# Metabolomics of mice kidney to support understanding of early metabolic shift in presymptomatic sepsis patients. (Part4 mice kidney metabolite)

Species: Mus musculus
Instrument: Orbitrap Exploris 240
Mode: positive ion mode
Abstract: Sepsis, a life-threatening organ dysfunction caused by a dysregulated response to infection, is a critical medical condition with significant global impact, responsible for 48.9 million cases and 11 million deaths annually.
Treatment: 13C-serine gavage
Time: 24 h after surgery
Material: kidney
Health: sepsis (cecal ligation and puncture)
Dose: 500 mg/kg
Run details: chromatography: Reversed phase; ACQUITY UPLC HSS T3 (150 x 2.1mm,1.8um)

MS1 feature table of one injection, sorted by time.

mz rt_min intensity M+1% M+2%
113.096 7.15 1.6e5 - -
332.197 7.16 9.2e5 - -
750.518 7.16 8.8e5 - -
750.406 7.16 7.1e5 - -
750.295 7.16 7.0e5 93 -
675.567 7.16 6.9e5 - -
577.367 7.16 6.6e5 58 -
241.141 7.16 5.3e5 - -
764.858 7.16 4.2e5 - -
757.130 7.16 3.9e5 - -
675.366 7.16 3.7e5 - -
750.740 7.16 3.6e5 - -
688.372 7.16 3.4e5 - -
757.380 7.16 3.2e5 - -
698.146 7.16 2.9e5 - -
374.229 7.16 2.8e5 - -
844.081 7.16 2.8e5 - -
186.149 7.16 2.7e5 - -
173.117 7.16 2.7e5 - -
844.332 7.16 2.5e5 - -
754.961 7.16 2.4e5 - -
724.399 7.16 2.2e5 - -
137.096 7.16 2.0e5 - -
211.133 7.16 1.7e5 - -
614.839 7.17 6.7e5 - -
223.130 7.17 6.6e5 - -
107.085 7.17 6.0e5 - -
151.112 7.17 5.4e5 - -
321.131 7.17 5.3e5 - -
830.457 7.17 4.8e5 53 -
675.467 7.17 4.5e5 - -
830.256 7.17 4.3e5 - -
169.122 7.17 3.8e5 - -
830.357 7.17 3.2e5 - -
168.138 7.17 2.9e5 - -
675.668 7.17 2.7e5 - -
777.421 7.17 2.7e5 - -
196.170 7.17 1.4e5 - -
378.239 7.18 6.4e5 - -
599.380 7.18 6.2e5 60 -
81.070 7.18 2.5e5 - -
884.238 7.18 2.3e5 - -
777.534 7.18 2.1e5 - -
163.075 7.18 2.1e5 - -
344.255 7.19 1.2e6 - -
366.237 7.19 5.4e5 - -
790.208 7.19 2.9e5 - -
197.117 7.19 1.5e5 - -
840.227 7.20 8.6e5 59 -
672.383 7.20 8.2e5 - -
672.584 7.20 7.8e5 - -
686.591 7.20 7.0e5 - -
672.784 7.20 5.7e5 - -
839.977 7.20 5.7e5 152 -
789.986 7.20 5.6e5 - -
415.292 7.20 5.1e5 - -
588.830 7.20 4.9e5 60 -
710.989 7.20 4.5e5 - -
643.407 7.20 4.2e5 - -
789.875 7.20 4.1e5 - -
789.762 7.20 4.1e5 132 -
711.088 7.20 4.0e5 - -
672.182 7.20 3.5e5 - -
687.193 7.20 3.4e5 - -
672.985 7.20 3.3e5 - -
711.289 7.20 3.1e5 - -
680.134 7.20 2.3e5 116 -
437.274 7.20 2.2e5 - -
352.221 7.20 1.8e5 - -
72.081 7.20 1.5e5 - -
857.987 7.22 1.1e6 - -
686.791 7.22 7.2e5 - -
686.992 7.22 6.1e5 - -
756.829 7.22 6.1e5 - -
857.736 7.22 5.5e5 163 -
858.488 7.22 5.1e5 - -
117.091 7.22 3.9e5 - -
686.391 7.22 3.5e5 - -
537.820 7.22 3.2e5 - -
207.159 7.22 2.9e5 - -
330.239 7.22 1.9e5 - -
207.099 7.22 1.8e5 - -
439.253 7.22 1.6e5 - -
175.133 7.22 1.5e5 - -
210.110 7.22 1.4e5 - -
749.425 7.23 1.2e6 112 -
897.994 7.23 1.2e6 98 -
547.312 7.23 7.9e5 - -
598.998 7.23 7.7e5 101 -
273.167 7.23 5.8e5 - -
756.630 7.23 4.2e5 - -
782.914 7.23 4.0e5 - -
665.420 7.23 3.4e5 - -
813.778 7.23 3.2e5 - -
756.429 7.23 3.1e5 - -
562.822 7.23 2.2e5 - -
180.102 7.23 1.7e5 - -
103.039 7.24 1.2e6 - -
199.094 7.24 1.0e6 - -
782.515 7.24 6.9e5 - -
782.715 7.24 5.9e5 - -
101.060 7.24 4.6e5 - -
777.938 7.24 3.3e5 - -
782.815 7.24 2.9e5 - -
777.686 7.24 2.6e5 - -
869.464 7.24 1.9e5 - -
131.107 7.24 1.8e5 - -
181.122 7.24 1.6e5 - -
155.047 7.25 1.4e6 - -
177.112 7.25 1.0e6 - -
354.179 7.25 9.2e5 - -
127.015 7.25 6.1e5 - -
84.960 7.25 2.2e5 - -
235.154 7.25 1.9e5 - -
621.846 7.26 9.4e5 82 -
356.254 7.26 4.4e5 - -
689.595 7.26 4.1e5 - -
689.392 7.26 3.2e5 - -
392.255 7.26 2.8e5 - -
861.490 7.26 2.6e5 - -
88.021 7.27 1.2e6 - -
603.670 7.27 1.1e6 99 -
613.429 7.27 8.8e5 - -
179.107 7.27 8.7e5 - -
905.002 7.27 7.8e5 100 -
181.071 7.27 6.8e5 - -
163.060 7.27 6.1e5 - -
843.981 7.27 5.2e5 - -
843.732 7.27 4.9e5 68 -
675.187 7.27 4.7e5 - -
189.037 7.27 4.6e5 - -
861.742 7.27 3.9e5 - -
674.986 7.27 2.8e5 - -
151.112 7.28 1.1e6 - -
223.130 7.28 9.5e5 - -
133.101 7.28 8.4e5 - -
123.117 7.28 6.7e5 - -
189.112 7.28 6.4e5 - -
203.128 7.28 6.3e5 - -
93.070 7.28 5.9e5 - -
171.102 7.28 5.5e5 - -
202.144 7.28 4.8e5 - -
183.102 7.28 4.5e5 - -
675.388 7.28 4.2e5 - -
867.516 7.28 3.2e5 - -
777.567 7.28 2.8e5 - -
142.123 7.28 2.6e5 - -
844.484 7.28 2.2e5 - -
125.096 7.28 1.7e5 - -
225.043 7.29 8.0e5 - -
776.254 7.29 7.5e5 - -
819.211 7.29 6.9e5 - -
819.434 7.29 6.5e5 - -
819.322 7.29 5.3e5 - -
776.097 7.29 4.2e5 - -
775.989 7.29 4.2e5 - -
842.454 7.29 2.9e5 - -
867.341 7.29 2.8e5 - -
776.306 7.30 7.5e5 26 -
737.542 7.30 4.9e5 - -
819.155 7.30 4.1e5 - -
776.358 7.30 3.8e5 - -
819.546 7.30 3.6e5 - -
867.637 7.30 2.3e5 - -
867.401 7.30 2.1e5 - -
200.107 7.30 1.9e5 - -
776.149 7.32 8.5e5 - -
819.377 7.32 7.1e5 - -
819.266 7.32 6.6e5 - -
776.410 7.32 6.4e5 - -
776.200 7.32 6.2e5 - -
867.458 7.32 4.4e5 - -
776.466 7.32 4.1e5 - -
195.138 7.32 3.8e5 - -
737.442 7.32 3.5e5 - -
819.101 7.32 2.6e5 - -
164.984 7.32 2.0e5 - -
155.107 7.33 9.4e5 - -
185.115 7.33 9.3e5 - -
443.323 7.33 7.7e5 - -
195.099 7.33 5.9e5 - -
83.085 7.33 5.3e5 - -
173.117 7.33 3.8e5 - -
776.517 7.33 3.5e5 - -
921.612 7.33 2.6e5 - -
137.096 7.33 2.3e5 - -
820.492 7.33 2.3e5 - -
358.270 7.34 1.5e6 - -
380.252 7.34 6.2e5 - -
383.264 7.34 2.2e5 - -
645.373 7.35 7.3e5 - -
129.091 7.35 7.1e5 - -
213.149 7.35 2.6e5 - -
153.091 7.35 1.4e5 - -
198.149 7.36 1.1e6 - -
885.600 7.37 3.9e5 - -
177.127 7.38 8.6e5 - -
186.149 7.38 4.6e5 - -
183.138 7.39 1.1e6 - -
201.149 7.39 6.2e5 - -
165.127 7.39 6.0e5 - -
341.244 7.39 4.4e5 - -
88.968 7.39 2.1e5 - -
265.070 7.40 1.5e6 - -
95.085 7.40 1.0e6 - -
334.178 7.40 6.5e5 - -
225.043 7.40 6.0e5 - -
113.096 7.40 4.8e5 - -
119.085 7.40 4.6e5 - -
746.928 7.40 3.9e5 - -
289.212 7.41 1.1e6 - -
187.133 7.41 4.1e5 - -
757.397 7.41 3.4e5 - -
183.102 7.41 2.0e5 - -
111.092 7.41 1.9e5 - -
355.137 7.44 1.0e6 - -
625.674 7.44 3.1e5 - -
163.977 7.44 2.1e5 - -
652.355 7.45 6.3e5 - -
372.286 7.45 5.0e5 - -
814.440 7.45 4.6e5 - -
814.691 7.46 8.3e5 81 -
394.268 7.46 2.4e5 - -
331.209 7.47 2.4e5 - -
255.157 7.48 5.9e5 - -
211.133 7.49 1.9e5 - -
703.886 7.50 1.4e6 - -
167.107 7.50 3.8e5 - -
101.060 7.53 2.6e5 - -
293.196 7.54 5.1e5 - -
186.149 7.54 3.0e5 - -
212.164 7.56 1.2e6 - -
300.278 7.56 7.0e5 - -
158.027 7.57 1.4e6 - -
823.436 7.57 3.7e5 - -
197.152 7.58 7.0e5 - -
109.065 7.58 6.6e5 - -
151.112 7.58 3.7e5 - -
347.170 7.59 1.3e6 - -
268.188 7.59 1.1e6 - -
236.162 7.59 6.4e5 - -
215.164 7.59 3.1e5 - -
179.143 7.59 2.8e5 - -
799.048 7.60 1.3e6 - -
798.868 7.60 1.3e6 - -
878.653 7.60 1.2e6 - -
878.753 7.60 1.2e6 - -
798.958 7.60 9.6e5 - -
878.550 7.60 8.8e5 70 -
878.950 7.60 7.3e5 - -
798.685 7.60 6.2e5 - -
732.546 7.60 4.0e5 - -
227.127 7.60 2.2e5 - -
183.102 7.60 2.2e5 - -
798.775 7.61 1.1e6 - -
207.138 7.61 6.9e5 - -
799.321 7.61 5.7e5 - -
238.178 7.61 5.2e5 - -
225.110 7.61 5.0e5 - -
88.968 7.61 2.0e5 - -
203.128 7.63 1.1e6 - -
185.117 7.63 3.4e5 - -
139.112 7.63 1.8e5 - -
505.317 7.64 9.3e5 - -
527.330 7.64 8.7e5 58 -
181.122 7.64 8.7e5 - -
483.304 7.64 7.6e5 - -
381.254 7.65 1.2e6 - -
549.343 7.65 8.4e5 - -
382.837 7.65 1.9e5 - -
205.143 7.66 1.3e6 - -
683.546 7.66 1.1e6 - -
820.053 7.66 9.9e5 - -
683.379 7.66 9.8e5 106 -
820.255 7.66 8.6e5 - -
819.853 7.66 7.9e5 - -
571.357 7.66 6.2e5 - -
593.370 7.66 5.2e5 - -
271.190 7.66 2.9e5 - -
104.963 7.66 2.6e5 - -
257.222 7.67 1.3e6 - -
241.141 7.67 7.4e5 - -
186.149 7.67 6.4e5 - -
223.133 7.67 5.9e5 - -
187.133 7.67 4.0e5 - -
201.148 7.67 3.1e5 - -
169.122 7.67 3.0e5 - -
384.296 7.68 1.2e6 23 -
337.116 7.68 7.2e5 - -
315.134 7.68 6.8e5 - -
144.138 7.68 5.7e5 - -
536.407 7.68 3.5e5 - -
367.269 7.69 1.2e6 - -
163.075 7.69 1.1e6 - -
261.110 7.69 4.8e5 - -
239.127 7.69 3.4e5 - -
381.298 7.69 2.8e5 - -
311.183 7.69 2.2e5 - -
239.164 7.69 2.0e5 - -
226.951 7.70 2.6e5 - -
353.266 7.70 2.4e5 - -
259.238 7.71 1.5e6 - -
217.122 7.72 1.2e6 - -
200.165 7.72 4.6e5 - -
233.117 7.72 4.3e5 - -
198.185 7.72 4.2e5 - -
267.195 7.72 4.1e5 - -
251.128 7.72 4.0e5 - -
682.291 7.72 3.3e5 - -
900.170 7.72 2.8e5 - -
495.224 7.74 1.3e6 - -
299.062 7.74 1.3e6 - -
339.054 7.74 6.3e5 - -
810.415 7.75 1.3e6 - -
113.060 7.75 1.0e6 - -
304.176 7.75 8.0e5 - -
246.222 7.75 4.3e5 - -
199.180 7.75 3.6e5 - -
821.672 7.75 2.4e5 - -
891.458 7.76 1.5e6 - -
891.557 7.76 1.4e6 - -
243.195 7.76 1.3e6 - -
810.507 7.76 1.3e6 - -
891.656 7.76 1.2e6 - -
177.055 7.76 1.2e6 - -
891.356 7.76 1.1e6 54 -
810.690 7.76 1.1e6 - -
810.871 7.76 1.0e6 - -
891.757 7.76 8.9e5 - -
242.212 7.76 8.8e5 - -
249.149 7.76 8.5e5 - -
227.212 7.76 8.2e5 - -
810.963 7.76 7.3e5 - -
891.958 7.76 5.4e5 - -
203.086 7.76 4.6e5 - -
97.101 7.76 4.2e5 - -
151.148 7.76 4.0e5 - -
870.155 7.76 3.9e5 - -
133.101 7.76 3.4e5 - -
115.075 7.76 2.7e5 - -
810.780 7.77 1.2e6 - -
810.326 7.77 8.8e5 - -
95.085 7.77 5.6e5 - -
235.133 7.77 5.1e5 - -
832.637 7.77 4.6e5 - -
123.117 7.77 2.3e5 - -
109.101 7.78 1.5e6 - -
241.178 7.78 6.5e5 - -
255.158 7.78 4.6e5 - -
123.080 7.78 2.7e5 - -
617.357 7.79 4.2e5 - -
90.977 7.79 4.0e5 - -
195.138 7.80 3.4e5 - -
217.143 7.80 2.9e5 - -
255.196 7.80 2.1e5 - -
346.223 7.81 8.4e5 - -
175.112 7.81 7.4e5 - -
236.907 7.81 3.3e5 - -
219.138 7.81 2.8e5 - -
269.174 7.81 2.2e5 - -
365.303 7.81 2.0e5 - -
225.043 7.82 1.4e6 - -
264.055 7.82 9.8e5 - -
237.079 7.82 9.0e5 - -
191.164 7.82 5.8e5 - -
265.053 7.82 5.7e5 - -
279.030 7.82 4.5e5 - -
183.138 7.82 2.8e5 - -
240.196 7.84 5.4e5 - -
215.164 7.84 4.4e5 - -
265.104 7.85 1.1e6 - -
170.154 7.85 7.8e5 - -
237.157 7.85 7.0e5 - -
241.141 7.85 5.7e5 - -
201.148 7.85 3.2e5 - -
382.837 7.85 2.6e5 - -
442.338 7.86 6.9e5 - -
308.170 7.86 6.0e5 - -
237.146 7.86 5.2e5 - -
81.070 7.86 4.9e5 - -
197.154 7.86 3.3e5 - -
185.153 7.86 2.4e5 - -
317.243 7.87 6.0e5 - -
102.091 7.87 3.4e5 - -
281.174 7.87 2.4e5 - -
123.092 7.87 1.7e5 - -
350.987 7.88 6.5e5 - -
348.990 7.88 6.5e5 - -
176.989 7.88 5.7e5 - -
116.107 7.88 1.6e5 - -
174.992 7.89 1.5e6 - -
534.255 7.89 9.7e5 - -
392.228 7.89 5.2e5 - -
98.984 7.89 5.1e5 - -
254.994 7.89 5.1e5 - -
288.922 7.89 1.8e5 - -
244.206 7.90 3.8e5 - -
226.141 7.90 1.8e5 - -
301.141 7.90 1.5e5 - -
253.143 7.91 1.9e5 - -
